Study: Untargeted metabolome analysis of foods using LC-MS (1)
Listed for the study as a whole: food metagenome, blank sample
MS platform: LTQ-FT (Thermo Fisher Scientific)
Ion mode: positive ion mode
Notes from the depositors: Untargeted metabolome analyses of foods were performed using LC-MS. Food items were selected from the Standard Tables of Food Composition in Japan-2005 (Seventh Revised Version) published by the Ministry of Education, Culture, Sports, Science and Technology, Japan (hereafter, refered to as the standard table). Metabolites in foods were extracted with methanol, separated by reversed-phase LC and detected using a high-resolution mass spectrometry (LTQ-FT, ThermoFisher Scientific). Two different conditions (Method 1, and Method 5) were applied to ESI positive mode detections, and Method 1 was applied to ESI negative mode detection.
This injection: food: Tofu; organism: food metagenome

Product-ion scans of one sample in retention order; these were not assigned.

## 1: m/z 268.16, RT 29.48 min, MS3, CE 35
212.036(100.0), 252.178(5.6)

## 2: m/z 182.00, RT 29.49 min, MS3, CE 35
135.912(16.1), 164.936(100.0)

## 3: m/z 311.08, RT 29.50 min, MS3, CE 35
165.006(15.6), 182.002(100.0)
247.918(2.6), 265.611(2.7)
293.271(3.1), 294.224(10.8)

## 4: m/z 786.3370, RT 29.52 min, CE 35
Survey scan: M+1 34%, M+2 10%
261.082(9.3), 264.856(36.4)
327.141(36.4), 427.075(37.8)
452.232(23.6), 472.279(15.5)
475.090(21.0), 561.631(31.2)
571.109(35.1), 578.231(9.0)
581.247(28.4), 624.411(59.3)
648.137(9.7), 653.934(16.4)
686.233(9.9), 689.623(9.9)
703.616(8.4), 712.247(78.0)
731.698(36.0), 739.194(48.1)
748.055(6.4), 768.011(81.0)
775.525(100.0)

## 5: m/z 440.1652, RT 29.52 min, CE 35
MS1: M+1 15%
165.082(2.9), 182.074(15.0)
311.130(100.0), 422.169(5.6)

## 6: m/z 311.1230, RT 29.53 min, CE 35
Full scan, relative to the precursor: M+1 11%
135.911(4.5), 165.000(19.9)
182.051(100.0), 248.098(2.3)
293.059(4.6), 294.190(9.9)

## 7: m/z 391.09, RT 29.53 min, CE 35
148.956(100.0), 167.046(43.6)
181.009(42.0), 182.153(3.2)
186.949(5.1), 229.029(2.8)
262.255(2.3), 278.909(83.4)
344.009(8.8), 348.786(7.0)
354.860(6.6), 368.098(3.2)
371.922(7.0), 372.992(30.4)

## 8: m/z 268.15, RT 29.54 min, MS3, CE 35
212.051(100.0), 252.222(5.0)

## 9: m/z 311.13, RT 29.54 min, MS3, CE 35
135.929(3.5), 147.042(4.5)
165.002(19.2), 182.084(100.0)
248.087(3.4), 265.207(2.1)
293.248(9.4), 294.167(22.1)

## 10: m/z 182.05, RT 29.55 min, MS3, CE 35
136.124(16.0), 165.025(100.0)

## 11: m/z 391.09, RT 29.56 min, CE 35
148.917(100.0), 166.952(55.7)
180.943(36.3), 278.930(62.0)
317.750(9.5), 361.004(4.8)
374.288(2.8), 379.351(26.9)

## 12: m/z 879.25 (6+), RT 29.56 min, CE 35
795.170(3.5), 809.874(3.4)
819.759(7.4), 835.130(5.2)
839.729(4.1), 842.646(20.0)
845.551(79.3), 846.275(4.1)
848.018(3.7), 952.348(3.9)
1010.989(5.9), 1014.366(8.3)
1014.977(4.7), 1059.040(12.3)
1880.519(4.2), 1933.224(4.3)
1936.243(6.8), 1940.083(4.9)
1944.906(4.2), 1948.533(9.9)
1959.011(19.9), 1959.864(4.1)
1961.798(8.3), 1965.984(3.9)
1984.496(41.7), 1988.101(4.0)
1992.246(6.0), 1994.441(100.0)

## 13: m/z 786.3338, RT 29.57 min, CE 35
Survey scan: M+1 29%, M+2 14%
266.125(37.0), 292.950(85.5)
304.869(24.1), 416.083(43.6)
624.181(26.6), 644.284(41.0)
656.780(100.0), 776.919(21.7)

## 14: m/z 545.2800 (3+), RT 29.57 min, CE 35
365.407(2.2), 383.418(100.0)
384.453(2.6), 506.120(3.2)
506.807(2.8), 515.734(2.2)
527.191(4.0), 533.690(2.6)
681.207(2.2), 689.971(3.9)
730.783(5.3), 739.523(7.0)
740.242(2.3)

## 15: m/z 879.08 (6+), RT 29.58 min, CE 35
794.755(5.2), 820.105(9.0)
821.626(6.2), 835.470(8.7)
842.683(24.8), 845.611(100.0)
850.568(6.0), 865.993(8.6)
868.874(7.5), 956.212(8.9)
983.956(6.4), 986.173(18.2)
1002.303(7.6), 1010.756(6.1)
1014.700(16.2), 1058.989(18.8)
1881.897(15.8), 1890.532(18.9)
1907.232(7.5), 1910.173(9.4)
1926.265(20.1), 1946.722(43.8)
1953.109(11.5), 1954.974(58.6)
1958.032(33.8), 1963.484(18.2)
1978.000(19.9), 1989.938(7.7)

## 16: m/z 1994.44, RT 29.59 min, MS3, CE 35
1744.735(8.2), 1775.798(2.8)
1793.239(2.9), 1816.898(2.9)
1857.075(4.7), 1905.602(3.3)
1922.021(2.6), 1935.012(100.0)
1946.556(11.5), 1951.062(3.3)
1969.180(18.8), 1971.809(11.5)
1974.255(55.8), 1976.468(4.3)
1980.534(31.7), 1987.064(5.1)
1989.761(28.6), 1991.510(12.7)
1992.713(5.5)

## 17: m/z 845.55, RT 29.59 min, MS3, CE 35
450.380(33.6), 457.045(12.4)
487.962(7.4), 505.919(15.3)
538.616(25.5), 564.666(14.6)
597.196(22.6), 607.845(4.7)
617.482(40.9), 622.725(17.3)
635.493(15.3), 692.853(14.5)
713.729(3.6), 730.479(14.4)
744.903(13.7), 773.682(14.0)
774.451(18.0), 775.521(11.8)
785.646(5.2), 794.553(22.0)
795.247(4.7), 800.297(28.9)
817.100(72.3), 820.063(100.0)
829.623(20.7), 831.447(29.5)
833.218(4.8), 835.565(69.8)

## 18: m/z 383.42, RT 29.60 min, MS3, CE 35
149.021(35.0), 157.948(22.4)
171.221(11.5), 173.164(7.3)
175.187(15.1), 176.216(28.4)
189.167(6.9), 191.139(55.5)
200.228(6.0), 215.717(6.2)
233.270(10.2), 263.298(15.8)
278.196(10.7), 282.346(11.2)
287.289(10.8), 288.281(6.0)
293.928(9.6), 302.349(7.5)
303.432(8.5), 305.264(31.1)
319.375(7.1), 331.212(15.7)
337.315(7.9), 348.283(31.7)
349.328(36.8), 353.329(41.6)
365.245(100.0), 366.161(80.7)

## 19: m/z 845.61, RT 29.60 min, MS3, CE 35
400.607(7.0), 445.843(7.1)
492.036(12.9), 555.329(8.3)
564.558(12.2), 580.638(15.1)
605.771(11.1), 610.862(9.3)
623.150(9.7), 625.716(52.7)
635.600(9.9), 679.091(17.8)
731.209(19.6), 757.105(36.9)
774.887(40.6), 783.475(14.7)
790.098(33.3), 792.452(71.9)
794.679(89.7), 806.275(100.0)
810.348(22.8), 816.981(35.9)
819.663(63.6), 820.382(26.4)
821.307(26.0), 830.620(78.8)
832.169(34.0), 833.031(16.4)

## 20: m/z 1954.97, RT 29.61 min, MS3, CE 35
822.212(4.9), 1827.310(2.4)
1830.567(3.2), 1831.568(2.0)
1857.904(3.5), 1865.150(2.7)
1870.404(100.0), 1873.207(4.0)
1877.751(2.7), 1882.452(31.9)
1893.623(24.0), 1906.982(3.2)
1916.656(7.6), 1919.532(3.0)
1921.591(4.7), 1925.649(8.0)
1930.826(19.1), 1932.875(4.4)
1933.982(42.4), 1937.164(4.0)
1938.721(2.5), 1941.207(39.5)
1942.226(3.8), 1945.525(6.5)
1949.378(2.0), 1951.031(76.8)

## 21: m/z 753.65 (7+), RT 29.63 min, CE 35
716.279(18.5), 717.485(14.2)
719.745(29.0), 722.334(100.0)
725.215(13.2), 736.907(14.9)
740.066(11.5), 743.580(11.1)
785.351(10.1), 814.089(12.3)
823.759(8.9), 825.974(8.9)
835.051(11.1), 837.329(11.6)
840.465(15.0), 842.383(32.1)
845.458(46.7), 850.002(27.3)
856.136(8.8), 859.358(39.3)
887.532(9.2), 1935.453(23.6)
1942.409(39.7), 1959.262(10.2)
1977.425(34.3), 1980.423(34.9)
1982.694(14.5), 1992.985(28.5)

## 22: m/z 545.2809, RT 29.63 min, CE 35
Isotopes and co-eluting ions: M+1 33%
349.290(2.1), 383.337(100.0)
384.359(4.3), 408.379(2.5)
504.993(2.4), 534.725(2.5)

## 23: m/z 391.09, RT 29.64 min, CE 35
147.154(2.4), 148.983(100.0)
166.982(50.2), 180.922(18.4)
247.092(3.9), 278.962(82.2)
335.675(2.5), 346.245(3.5)
348.949(3.9), 378.121(2.1)

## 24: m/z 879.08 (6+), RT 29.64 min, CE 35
794.469(9.3), 813.387(5.0)
819.844(12.8), 842.468(27.0)
845.494(100.0), 846.729(5.2)
859.650(6.5), 955.953(6.8)
981.858(5.1), 985.825(8.8)
986.428(6.0), 1010.792(11.4)
1014.180(15.1), 1014.799(9.3)
1058.982(27.7), 1059.861(6.2)
1109.297(5.8), 1896.997(4.7)
1908.592(8.1), 1927.528(17.7)
1941.570(6.5), 1954.598(13.7)
1960.022(4.8), 1974.050(6.7)
1976.358(36.7), 1982.423(22.9)
1984.614(32.2), 1997.203(4.9)

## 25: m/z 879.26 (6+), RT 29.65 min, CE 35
819.949(10.9), 836.075(7.4)
845.430(53.9), 846.109(19.2)
936.250(10.7), 955.808(7.8)
986.657(15.4), 1014.649(8.5)
1059.012(15.9), 1065.259(6.6)
1186.381(6.3), 1821.192(7.1)
1855.172(14.9), 1878.731(5.3)
1884.554(6.2), 1913.237(11.4)
1928.769(10.8), 1948.804(16.8)
1954.473(41.8), 1957.996(9.5)
1960.304(5.3), 1967.370(5.8)
1971.537(32.6), 1981.719(71.5)
1988.881(17.1), 1992.021(27.2)
1994.269(100.0), 1998.173(10.4)

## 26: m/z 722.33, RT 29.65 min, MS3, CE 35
276.331(3.8), 386.147(2.3)
491.742(12.4), 505.261(6.8)
514.235(13.1), 537.189(4.5)
564.026(7.3), 580.384(6.0)
593.642(36.1), 600.547(11.7)
623.059(5.6), 626.385(4.2)
627.926(4.4), 628.564(3.0)
635.836(4.8), 663.987(23.8)
669.857(14.3), 687.406(2.9)
695.346(3.1), 697.757(26.6)
700.607(100.0), 702.435(2.2)
710.180(96.8), 711.361(10.0)
712.864(11.1), 714.354(12.9)

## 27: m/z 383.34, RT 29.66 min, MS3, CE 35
145.117(8.6), 149.045(22.2)
156.981(19.0), 158.165(34.0)
159.081(31.7), 163.116(15.6)
167.191(30.1), 172.115(8.8)
173.060(26.4), 175.054(9.7)
184.259(15.8), 190.130(14.5)
191.132(87.3), 199.101(10.2)
209.012(31.2), 233.132(9.6)
241.970(7.5), 287.037(11.1)
303.168(14.1), 304.073(8.9)
305.253(14.3), 331.201(27.1)
341.221(27.3), 348.354(50.3)
349.264(50.8), 353.428(20.1)
365.338(100.0), 366.287(71.2)

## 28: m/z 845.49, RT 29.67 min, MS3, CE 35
273.246(5.3), 292.041(11.0)
348.323(14.0), 423.335(6.7)
447.201(7.6), 487.464(5.9)
491.217(18.5), 515.295(7.5)
580.454(10.2), 625.876(19.7)
669.391(17.1), 736.130(26.5)
739.434(10.0), 753.324(49.2)
756.481(29.2), 776.318(5.7)
777.521(12.9), 789.254(3.8)
797.576(13.1), 800.272(24.0)
805.488(11.9), 813.554(58.1)
816.672(5.6), 819.920(100.0)
820.587(37.2), 822.788(58.1)
830.399(35.7), 833.716(30.3)

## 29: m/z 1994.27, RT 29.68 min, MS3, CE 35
1774.816(17.2), 1783.380(3.9)
1818.956(3.9), 1864.559(5.5)
1873.544(4.7), 1885.054(5.1)
1897.531(4.4), 1901.876(8.9)
1907.919(8.3), 1910.971(42.5)
1914.059(100.0), 1915.260(7.9)
1929.379(8.5), 1930.501(3.4)
1941.069(3.9), 1951.350(13.5)
1957.867(41.1), 1959.607(9.3)
1962.333(7.6), 1963.234(22.8)
1967.750(10.1), 1970.806(11.0)
1973.356(3.9), 1975.531(3.7)
1979.016(6.6), 1980.435(12.2)
1985.248(97.9), 1986.183(11.5)

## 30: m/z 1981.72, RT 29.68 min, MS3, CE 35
1736.894(2.9), 1822.394(6.9)
1868.049(2.8), 1870.054(22.0)
1904.131(2.6), 1942.179(33.4)
1944.734(4.7), 1948.116(4.4)
1951.276(6.0), 1955.819(100.0)
1961.651(3.5), 1963.792(14.9)
1967.321(4.4), 1968.090(7.1)
1969.358(14.5), 1970.799(33.4)
1972.645(12.6), 1974.759(19.8)
1975.513(8.5), 1979.058(18.2)
